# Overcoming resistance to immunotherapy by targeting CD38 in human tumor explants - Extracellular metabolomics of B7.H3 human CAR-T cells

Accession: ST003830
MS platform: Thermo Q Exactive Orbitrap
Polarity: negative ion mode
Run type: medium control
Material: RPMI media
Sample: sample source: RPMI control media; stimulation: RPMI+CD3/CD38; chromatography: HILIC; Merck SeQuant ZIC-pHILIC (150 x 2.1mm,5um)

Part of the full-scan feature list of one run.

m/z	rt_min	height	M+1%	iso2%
100.985	2.98	1.2e6	-	-
144.045	2.98	7.6e5	-	-
123.056	2.98	6.0e5	-	-
178.042	2.98	3.5e5	-	-
91.055	2.98	3.0e5	-	-
135.945	2.98	2.6e5	-	-
247.045	2.98	2.4e5	-	-
203.083	2.98	2.3e5	-	-
125.035	3.00	2.4e6	7	-
241.082	3.00	9.9e5	9	-
198.954	3.00	5.2e5	-	-
420.141	3.00	2.6e5	-	-
153.067	3.00	2.4e5	-	-
230.639	3.00	2.2e5	-	-
107.036	3.02	1.2e6	-	-
232.924	3.02	1.1e6	-	-
200.032	3.02	7.3e5	-	-
132.056	3.02	4.9e5	-	-
156.066	3.02	4.4e5	-	-
172.025	3.02	3.8e5	-	-
370.868	3.02	3.6e5	-	-
145.052	3.02	3.5e5	-	-
148.051	3.02	3.5e5	-	-
163.062	3.02	3.3e5	-	-
188.092	3.02	3.2e5	-	-
137.035	3.02	3.1e5	-	-
310.901	3.02	3.0e5	-	-
247.028	3.02	2.9e5	-	-
423.122	3.03	8.3e5	25	-
203.001	3.03	3.6e5	-	-
188.035	3.05	9.0e5	15	-
526.185	3.05	3.9e5	-	-
258.007	3.05	3.9e5	-	-
357.060	3.05	3.6e5	-	-
297.025	3.05	2.3e5	-	-
595.138	3.07	4.5e5	32	-
178.027	3.07	2.4e5	-	-
328.151	3.09	1.4e6	16	-
162.056	3.09	4.7e5	-	-
178.060	3.09	3.1e5	-	-
